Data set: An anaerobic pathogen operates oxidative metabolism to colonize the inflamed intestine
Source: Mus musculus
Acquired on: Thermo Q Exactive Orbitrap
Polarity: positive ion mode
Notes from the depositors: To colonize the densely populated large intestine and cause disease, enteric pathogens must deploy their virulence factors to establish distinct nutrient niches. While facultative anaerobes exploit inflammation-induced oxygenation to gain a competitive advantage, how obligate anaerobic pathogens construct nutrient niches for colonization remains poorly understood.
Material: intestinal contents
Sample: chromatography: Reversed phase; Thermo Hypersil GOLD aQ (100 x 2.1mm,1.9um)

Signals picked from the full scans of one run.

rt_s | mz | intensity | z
669 | 606.318 | 1.3e6 | -
671 | 411.191 | 9.7e5 | -
672 | 489.307 | 9.0e5 | -
673 | 118.086 | 2.2e6 | -
673 | 260.149 | 1.8e6 | 1
676 | 349.258 | 1.6e6 | 1
676 | 434.181 | 1.1e6 | 1
678 | 287.055 | 1.6e6 | 1
679 | 83.061 | 1.2e6 | -
679 | 612.372 | 5.6e6 | 2
680 | 118.086 | 2.1e6 | -
681 | 533.326 | 2.7e6 | 1
682 | 442.164 | 3.3e6 | 1
682 | 464.147 | 1.3e6 | 1
682 | 363.238 | 7.9e5 | 1
684 | 118.086 | 2.1e6 | -
686 | 441.202 | 2.6e6 | 1
687 | 118.086 | 2.1e6 | -
688 | 83.061 | 1.1e6 | -
689 | 118.086 | 2.1e6 | -
689 | 319.165 | 1.7e6 | 1
691 | 118.086 | 2.1e6 | -
695 | 349.258 | 3.6e6 | 1
695 | 618.238 | 2.5e6 | 1
696 | 83.061 | 1.5e6 | 1
696 | 927.933 | 1.7e6 | 2
696 | 919.420 | 1.6e6 | 2
696 | 944.959 | 1.6e6 | 2
696 | 516.299 | 9.3e5 | 1
696 | 498.288 | 5.8e6 | 1
696 | 596.256 | 2.8e6 | 1
696 | 462.267 | 8.9e5 | -
697 | 650.390 | 1.6e6 | 3
697 | 118.086 | 1.4e6 | -
698 | 83.061 | 1.8e6 | -
699 | 480.278 | 2.4e6 | 1
699 | 118.086 | 1.6e6 | -
699 | 90.526 | 8.1e5 | -
700 | 403.102 | 1.8e6 | 1
700 | 83.061 | 1.5e6 | -
702 | 321.181 | 4.1e6 | 1
704 | 537.390 | 1.1e6 | 1
705 | 309.087 | 2.2e6 | -
706 | 118.086 | 2.1e6 | -
707 | 232.097 | 8.3e5 | 1
708 | 585.397 | 9.6e5 | 1
711 | 118.086 | 2.1e6 | -
712 | 118.086 | 2.2e6 | -
712 | 83.061 | 1.3e6 | -
713 | 480.278 | 6.4e6 | 1
713 | 591.318 | 2.2e6 | 1
713 | 538.281 | 2.0e6 | 1
713 | 498.289 | 1.7e6 | 1
713 | 336.238 | 1.6e6 | 1
713 | 319.212 | 1.4e6 | 1
713 | 1031.591 | 2.2e6 | 1
713 | 83.061 | 1.5e6 | -
713 | 462.267 | 9.2e5 | 1
714 | 83.061 | 1.1e6 | -
715 | 507.274 | 9.3e5 | 1
718 | 118.086 | 2.0e6 | -
720 | 83.061 | 1.2e6 | -
720 | 118.086 | 2.1e6 | -
721 | 593.334 | 2.4e6 | 1
723 | 118.086 | 2.1e6 | -
724 | 480.278 | 1.8e6 | 1
724 | 516.299 | 1.3e6 | 1
724 | 467.287 | 1.3e6 | 1
725 | 591.318 | 2.1e6 | 1
727 | 531.310 | 1.3e6 | 1
727 | 118.086 | 2.3e6 | -
727 | 514.283 | 9.0e5 | 1
727 | 471.354 | 8.9e5 | 1
727 | 756.899 | 8.8e5 | 2
728 | 83.061 | 1.3e6 | -
728 | 305.232 | 8.1e5 | -
728 | 587.287 | 1.5e6 | 1
728 | 85.085 | 9.5e5 | -
728 | 538.281 | 3.1e6 | 1
728 | 1048.617 | 1.3e6 | 1
729 | 462.267 | 1.5e6 | 1
729 | 83.061 | 1.6e6 | -
729 | 118.086 | 1.9e6 | -
730 | 118.086 | 2.2e6 | -
731 | 83.061 | 1.5e6 | -
732 | 118.086 | 2.2e6 | -
733 | 118.086 | 2.2e6 | -
733 | 363.195 | 2.1e6 | 1
734 | 897.030 | 9.0e5 | 2
735 | 595.349 | 1.3e6 | 1
735 | 589.302 | 1.4e6 | 1
737 | 336.253 | 1.4e6 | 1
739 | 325.155 | 9.1e5 | 1
739 | 406.295 | 1.2e6 | 1
740 | 118.086 | 2.0e6 | -
740 | 83.061 | 1.3e6 | -
741 | 532.295 | 9.7e5 | 1
742 | 363.195 | 1.8e6 | 1
745 | 382.186 | 9.6e5 | 1
745 | 118.086 | 2.1e6 | -
